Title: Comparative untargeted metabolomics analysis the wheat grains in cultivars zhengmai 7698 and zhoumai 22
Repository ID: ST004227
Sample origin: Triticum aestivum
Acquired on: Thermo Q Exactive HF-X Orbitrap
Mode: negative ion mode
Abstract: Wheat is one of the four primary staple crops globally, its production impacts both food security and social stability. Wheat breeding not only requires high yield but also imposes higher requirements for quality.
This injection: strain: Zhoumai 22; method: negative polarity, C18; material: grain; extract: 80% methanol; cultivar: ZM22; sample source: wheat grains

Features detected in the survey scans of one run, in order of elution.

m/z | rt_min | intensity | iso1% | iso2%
379.297 | 6.12 | 1.6e6 | - | -
213.113 | 6.13 | 5.1e6 | - | -
235.095 | 6.13 | 2.7e6 | - | -
295.019 | 6.13 | 2.3e6 | - | -
169.123 | 6.13 | 1.9e6 | - | -
559.041 | 6.13 | 1.6e6 | - | -
647.366 | 6.14 | 8.8e6 | 38 | -
323.187 | 6.14 | 5.4e6 | - | -
431.099 | 6.14 | 5.0e6 | - | -
315.007 | 6.14 | 4.3e6 | - | -
312.992 | 6.14 | 4.0e6 | - | -
290.988 | 6.14 | 3.6e6 | - | -
386.990 | 6.14 | 3.3e6 | - | -
261.016 | 6.14 | 2.7e6 | - | -
391.174 | 6.14 | 2.2e6 | - | -
327.025 | 6.14 | 2.0e6 | - | -
539.034 | 6.14 | 1.5e6 | - | -
265.145 | 6.14 | 1.5e6 | - | -
715.353 | 6.14 | 1.3e6 | - | -
358.995 | 6.15 | 7.0e6 | - | -
295.001 | 6.15 | 4.7e6 | - | -
447.028 | 6.15 | 3.9e6 | - | -
259.061 | 6.15 | 3.9e6 | - | -
397.093 | 6.15 | 3.0e6 | - | -
270.982 | 6.15 | 2.9e6 | - | -
209.118 | 6.15 | 2.7e6 | - | -
341.022 | 6.15 | 2.2e6 | - | -
394.891 | 6.15 | 1.6e6 | - | -
389.005 | 6.16 | 5.7e6 | - | -
246.981 | 6.16 | 5.4e6 | - | -
329.004 | 6.16 | 5.3e6 | - | -
278.987 | 6.16 | 5.2e6 | - | -
288.991 | 6.16 | 4.1e6 | - | -
275.013 | 6.16 | 2.4e6 | - | -
409.030 | 6.16 | 2.2e6 | - | -
361.029 | 6.16 | 1.8e6 | - | -
281.003 | 6.17 | 5.9e6 | - | -
266.986 | 6.17 | 5.6e6 | - | -
312.973 | 6.17 | 5.4e6 | - | -
373.249 | 6.17 | 2.3e6 | - | -
286.994 | 6.18 | 5.2e6 | - | -
279.121 | 6.18 | 3.9e6 | - | -
451.039 | 6.18 | 3.5e6 | - | -
288.128 | 6.18 | 1.6e6 | - | -
413.042 | 6.18 | 1.5e6 | - | -
193.008 | 6.18 | 1.4e6 | - | -
253.051 | 6.19 | 8.8e6 | - | -
211.134 | 6.19 | 7.6e6 | - | -
316.986 | 6.19 | 4.1e6 | - | -
479.034 | 6.19 | 3.1e6 | - | -
357.255 | 6.19 | 2.8e6 | - | -
274.112 | 6.19 | 1.8e6 | - | -
275.032 | 6.19 | 1.7e6 | - | -
377.291 | 6.20 | 7.1e6 | 24 | -
287.012 | 6.20 | 4.7e6 | - | -
449.276 | 6.20 | 4.6e6 | - | -
344.998 | 6.20 | 4.3e6 | - | -
423.297 | 6.20 | 2.7e6 | - | -
301.028 | 6.20 | 1.4e6 | - | -
381.035 | 6.21 | 1.8e6 | - | -
321.171 | 6.21 | 1.5e6 | - | -
402.984 | 6.21 | 1.4e6 | - | -
356.998 | 6.22 | 7.5e6 | - | -
423.008 | 6.22 | 6.8e6 | - | -
320.998 | 6.22 | 5.9e6 | - | -
332.998 | 6.22 | 4.7e6 | - | -
469.030 | 6.22 | 4.7e6 | - | -
361.010 | 6.22 | 4.7e6 | - | -
325.009 | 6.22 | 4.5e6 | - | -
346.994 | 6.22 | 4.3e6 | - | -
343.019 | 6.22 | 3.7e6 | - | -
310.995 | 6.22 | 3.5e6 | - | -
427.021 | 6.22 | 3.4e6 | - | -
359.014 | 6.22 | 3.4e6 | - | -
463.193 | 6.22 | 3.4e6 | - | -
348.992 | 6.22 | 3.3e6 | - | -
307.018 | 6.22 | 3.0e6 | - | -
349.200 | 6.22 | 2.8e6 | - | -
377.023 | 6.22 | 2.7e6 | - | -
467.034 | 6.22 | 2.5e6 | - | -
251.092 | 6.22 | 2.3e6 | - | -
431.229 | 6.22 | 2.2e6 | - | -
434.990 | 6.22 | 2.1e6 | - | -
367.082 | 6.22 | 2.1e6 | - | -
449.043 | 6.22 | 2.0e6 | - | -
446.989 | 6.22 | 1.8e6 | - | -
499.040 | 6.22 | 1.6e6 | - | -
577.033 | 6.22 | 1.4e6 | - | -
256.985 | 6.23 | 9.4e6 | - | -
300.992 | 6.23 | 6.7e6 | - | -
437.023 | 6.23 | 6.4e6 | - | -
305.003 | 6.23 | 6.3e6 | - | -
280.985 | 6.23 | 5.5e6 | - | -
455.014 | 6.23 | 5.4e6 | - | -
367.210 | 6.23 | 4.6e6 | - | -
353.004 | 6.23 | 4.5e6 | - | -
451.002 | 6.23 | 4.4e6 | - | -
377.004 | 6.23 | 4.2e6 | - | -
397.011 | 6.23 | 4.0e6 | - | -
293.003 | 6.23 | 3.9e6 | - | -
345.016 | 6.23 | 3.6e6 | - | -
411.008 | 6.23 | 3.6e6 | - | -
556.234 | 6.23 | 3.5e6 | - | -
367.020 | 6.23 | 3.3e6 | - | -
392.998 | 6.23 | 3.2e6 | - | -
459.009 | 6.23 | 2.9e6 | - | -
431.033 | 6.23 | 2.6e6 | - | -
236.979 | 6.23 | 2.4e6 | - | -
339.087 | 6.23 | 2.4e6 | - | -
229.144 | 6.23 | 2.3e6 | - | -
375.026 | 6.23 | 2.2e6 | - | -
208.984 | 6.23 | 2.2e6 | - | -
436.986 | 6.23 | 1.9e6 | - | -
493.049 | 6.23 | 1.7e6 | - | -
373.029 | 6.23 | 1.7e6 | - | -
441.247 | 6.24 | 4.3e6 | - | -
305.098 | 6.24 | 3.1e6 | - | -
319.019 | 6.24 | 3.1e6 | - | -
342.983 | 6.24 | 2.8e6 | - | -
197.118 | 6.24 | 2.8e6 | - | -
411.027 | 6.24 | 2.2e6 | - | -
413.220 | 6.25 | 4.2e6 | - | -
515.286 | 6.25 | 3.0e6 | - | -
223.145 | 6.25 | 2.6e6 | - | -
483.045 | 6.25 | 2.4e6 | - | -
221.082 | 6.26 | 3.5e6 | - | -
157.086 | 6.26 | 2.6e6 | - | -
447.260 | 6.26 | 2.4e6 | - | -
415.235 | 6.26 | 1.8e6 | - | -
313.166 | 6.26 | 1.5e6 | - | -
267.122 | 6.27 | 1.4e6 | - | -
199.134 | 6.28 | 5.0e6 | - | -
338.989 | 6.28 | 4.0e6 | - | -
435.958 | 6.28 | 3.2e6 | - | -
359.281 | 6.28 | 3.1e6 | - | -
439.232 | 6.28 | 2.2e6 | - | -
344.980 | 6.28 | 1.7e6 | - | -
403.270 | 6.29 | 9.8e6 | 25 | -
433.011 | 6.29 | 5.8e6 | - | -
421.012 | 6.29 | 5.0e6 | - | -
571.311 | 6.29 | 4.8e6 | 31 | -
334.995 | 6.29 | 4.6e6 | - | -
440.998 | 6.29 | 4.5e6 | - | -
350.989 | 6.29 | 3.4e6 | - | -
258.981 | 6.29 | 3.1e6 | - | -
467.225 | 6.29 | 3.1e6 | - | -
379.020 | 6.29 | 3.1e6 | - | -
404.999 | 6.29 | 2.9e6 | - | -
459.027 | 6.29 | 2.5e6 | - | -
433.047 | 6.29 | 2.4e6 | - | -
499.003 | 6.29 | 2.2e6 | - | -
458.989 | 6.29 | 2.0e6 | - | -
339.025 | 6.29 | 1.9e6 | - | -
433.029 | 6.29 | 1.9e6 | - | -
421.029 | 6.29 | 1.9e6 | - | -
383.031 | 6.29 | 1.7e6 | - | -
455.033 | 6.29 | 1.6e6 | - | -
549.038 | 6.29 | 1.4e6 | - | -
169.086 | 6.30 | 6.0e6 | - | -
374.989 | 6.30 | 5.1e6 | - | -
302.988 | 6.30 | 4.8e6 | - | -
343.001 | 6.30 | 4.2e6 | - | -
497.025 | 6.30 | 3.6e6 | - | -
445.011 | 6.30 | 3.6e6 | - | -
408.992 | 6.30 | 3.3e6 | - | -
477.018 | 6.30 | 3.1e6 | - | -
281.176 | 6.30 | 2.4e6 | - | -
545.025 | 6.30 | 2.4e6 | - | -
373.250 | 6.30 | 2.4e6 | - | -
125.096 | 6.30 | 2.3e6 | - | -
237.074 | 6.30 | 2.2e6 | - | -
471.027 | 6.30 | 1.9e6 | - | -
309.171 | 6.30 | 1.6e6 | - | -
310.164 | 6.31 | 4.7e6 | - | -
465.018 | 6.31 | 4.7e6 | - | -
569.295 | 6.31 | 4.5e6 | 33 | -
417.017 | 6.31 | 4.2e6 | - | -
370.995 | 6.31 | 4.1e6 | - | -
313.010 | 6.31 | 4.0e6 | - | -
469.011 | 6.31 | 2.3e6 | - | -
385.223 | 6.32 | 5.2e6 | - | -
337.010 | 6.32 | 4.6e6 | - | -
264.158 | 6.32 | 3.6e6 | - | -
351.026 | 6.32 | 1.7e6 | - | -
183.138 | 6.33 | 7.3e6 | - | -
357.255 | 6.33 | 3.1e6 | - | -
328.986 | 6.33 | 2.3e6 | - | -
317.098 | 6.33 | 2.2e6 | - | -
557.025 | 6.33 | 1.7e6 | - | -
243.100 | 6.34 | 8.1e6 | - | -
249.111 | 6.34 | 7.9e6 | - | -
221.118 | 6.34 | 7.5e6 | - | -
311.088 | 6.34 | 5.5e6 | - | -
321.171 | 6.34 | 5.2e6 | - | -
314.988 | 6.34 | 4.7e6 | - | -
509.024 | 6.34 | 2.5e6 | - | -
490.996 | 6.34 | 2.4e6 | - | -
201.149 | 6.34 | 1.9e6 | - | -
447.063 | 6.34 | 1.9e6 | - | -
366.983 | 6.34 | 1.6e6 | - | -
